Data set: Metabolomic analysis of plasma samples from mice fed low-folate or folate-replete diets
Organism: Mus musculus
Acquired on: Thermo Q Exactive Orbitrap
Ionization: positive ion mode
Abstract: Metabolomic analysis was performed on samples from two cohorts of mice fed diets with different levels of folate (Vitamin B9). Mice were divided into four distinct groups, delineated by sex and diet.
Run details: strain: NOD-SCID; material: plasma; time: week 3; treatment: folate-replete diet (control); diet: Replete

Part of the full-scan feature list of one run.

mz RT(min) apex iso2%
252.049 9.17 1.7e5 -
301.074 9.19 9.1e5 -
323.094 9.19 7.0e5 -
212.084 9.19 7.0e5 -
291.118 9.19 4.7e5 -
419.079 9.19 3.6e5 -
143.019 9.19 3.0e5 -
872.130 9.19 2.8e5 -
249.144 9.19 2.6e5 -
276.074 9.19 2.6e5 -
368.135 9.19 2.4e5 -
233.113 9.19 2.3e5 -
127.039 9.19 2.3e5 -
308.091 9.19 1.8e5 -
437.054 9.19 1.7e5 -
873.629 9.21 6.6e5 -
130.044 9.21 6.0e5 -
212.176 9.21 2.6e5 -
398.058 9.21 2.3e5 -
400.244 9.21 2.2e5 -
380.048 9.21 2.2e5 -
193.133 9.21 1.7e5 -
421.077 9.21 1.7e5 -
616.175 9.23 4.5e5 -
161.092 9.23 4.4e5 -
515.189 9.23 3.0e5 -
345.077 9.23 2.9e5 -
357.107 9.24 8.8e5 -
875.030 9.24 3.6e5 -
114.091 9.26 9.6e5 -
192.168 9.26 3.5e5 -
445.164 9.26 2.1e5 -
142.086 9.26 1.7e5 -
110.027 9.28 4.9e5 -
988.922 9.28 3.9e5 -
315.115 9.28 3.9e5 -
331.092 9.28 3.5e5 -
154.100 9.28 3.4e5 -
286.151 9.28 3.3e5 -
160.108 9.28 3.0e5 -
148.061 9.28 1.9e5 -
128.082 9.28 1.5e5 -
170.056 9.28 1.4e5 -
147.123 9.30 9.6e5 -
875.431 9.30 5.4e5 -
147.056 9.30 3.0e5 -
440.205 9.30 2.7e5 -
834.599 9.30 2.5e5 -
147.093 9.30 1.3e5 -
147.030 9.32 9.3e5 -
311.123 9.32 8.4e5 -
130.090 9.32 7.5e5 -
147.084 9.32 6.2e5 -
147.125 9.32 6.1e5 -
130.033 9.32 3.6e5 -
85.052 9.32 3.3e5 -
80.049 9.32 2.7e5 -
152.051 9.32 2.4e5 -
367.164 9.32 2.0e5 -
203.223 9.32 1.8e5 -
315.127 9.34 5.8e5 -
225.054 9.34 4.9e5 -
316.055 9.34 4.4e5 -
970.028 9.34 4.0e5 -
112.039 9.34 2.1e5 -
153.035 9.34 1.6e5 -
177.123 9.36 9.4e5 -
293.145 9.36 8.6e5 -
970.252 9.36 6.4e5 -
968.251 9.36 6.2e5 -
127.087 9.36 2.7e5 -
762.242 9.36 1.9e5 -
142.098 9.36 1.6e5 -
173.092 9.38 7.5e5 -
294.060 9.38 2.8e5 -
294.073 9.38 2.3e5 -
128.071 9.38 1.4e5 -
970.699 9.40 7.9e5 -
420.014 9.40 4.4e5 -
988.587 9.40 2.9e5 -
544.103 9.40 2.7e5 -
419.087 9.40 2.6e5 -
522.120 9.42 5.1e5 -
214.071 9.42 2.5e5 -
817.037 9.42 1.7e5 -
775.072 9.44 3.5e5 -
163.060 9.44 2.4e5 -
150.027 9.44 2.0e5 -
441.997 9.44 1.5e5 -
294.988 9.44 1.2e5 -
112.087 9.46 9.1e5 -
167.048 9.46 5.9e5 -
108.011 9.46 4.6e5 -
795.058 9.46 3.3e5 -
127.039 9.46 2.9e5 -
180.087 9.46 2.2e5 -
198.097 9.46 1.7e5 -
501.066 9.48 5.3e5 -
145.050 9.48 4.2e5 -
325.112 9.48 4.1e5 -
626.080 9.48 3.0e5 -
376.051 9.48 2.5e5 -
212.081 9.48 2.0e5 -
105.954 9.48 1.6e5 -
289.091 9.48 1.5e5 -
367.110 9.48 1.5e5 -
398.020 9.48 1.4e5 -
163.978 9.48 1.0e5 -
161.128 9.48 1.0e5 -
87.055 9.50 5.8e5 -
970.588 9.50 4.5e5 -
238.092 9.50 1.7e5 -
136.105 9.52 6.1e5 -
381.079 9.52 5.8e5 -
273.018 9.52 3.8e5 -
116.034 9.52 3.0e5 -
320.145 9.52 2.7e5 -
525.044 9.52 1.7e5 -
261.144 9.52 1.2e5 -
219.174 9.52 1.2e5 -
576.193 9.54 7.9e5 -
398.033 9.54 7.9e5 -
360.137 9.54 3.7e5 -
329.005 9.54 2.7e5 -
130.159 9.54 2.4e5 -
545.030 9.54 1.3e5 -
219.134 9.55 5.9e5 -
268.103 9.55 5.8e5 -
295.096 9.55 3.1e5 -
257.149 9.55 2.0e5 -
109.076 9.55 1.7e5 -
178.123 9.55 1.4e5 -
172.153 9.55 1.2e5 -
290.084 9.57 3.8e5 -
460.193 9.57 2.0e5 -
233.161 9.57 1.6e5 -
212.085 9.59 5.8e5 -
484.106 9.59 2.8e5 -
212.179 9.59 2.0e5 -
212.016 9.59 2.0e5 -
185.960 9.59 1.4e5 -
240.142 9.59 8.9e4 -
100.076 9.61 2.2e5 -
316.982 9.61 2.2e5 -
158.081 9.61 1.6e5 -
148.133 9.61 1.4e5 -
156.083 9.61 1.4e5 -
234.145 9.61 1.3e5 -
177.025 9.61 1.3e5 -
385.003 9.61 1.2e5 -
506.088 9.61 1.0e5 -
189.087 9.61 7.6e4 -
226.116 9.63 3.7e5 -
288.119 9.63 2.2e5 -
317.095 9.63 2.0e5 -
212.112 9.63 1.1e5 -
189.149 9.63 8.7e4 -
277.199 9.63 7.3e4 -
242.125 9.65 3.7e5 -
190.071 9.65 3.1e5 -
212.054 9.65 1.5e5 -
164.067 9.65 1.1e5 -
126.066 9.65 1.1e5 -
87.044 9.65 1.1e5 -
447.346 9.65 1.0e5 -
114.066 9.65 8.9e4 -
128.082 9.65 7.7e4 -
599.614 9.67 6.0e5 -
103.955 9.67 2.9e5 -
213.122 9.67 2.8e5 -
203.114 9.67 2.0e5 -
128.954 9.67 1.9e5 -
191.040 9.67 1.6e5 -
260.074 9.69 4.6e5 -
168.044 9.69 2.7e5 -
193.134 9.69 1.8e5 -
170.129 9.69 1.8e5 -
261.155 9.69 1.8e5 -
794.299 9.69 1.6e5 -
988.810 9.69 1.4e5 -
600.617 9.69 1.4e5 -
156.066 9.69 1.1e5 -
206.140 9.69 1.1e5 -
267.143 9.69 8.8e4 -
202.071 9.71 2.1e5 -
269.115 9.71 1.6e5 -
241.079 9.73 4.5e5 -
168.069 9.73 4.0e5 -
456.248 9.73 2.4e5 -
259.025 9.73 1.1e5 -
88.039 9.75 8.0e5 -
898.916 9.75 5.6e5 -
193.095 9.75 2.2e5 -
255.134 9.75 1.2e5 -
405.199 9.77 2.6e5 -
244.079 9.77 1.6e5 -
147.984 9.77 1.3e5 -
329.149 9.79 9.1e5 -
150.014 9.79 6.4e5 -
606.942 9.79 3.2e5 -
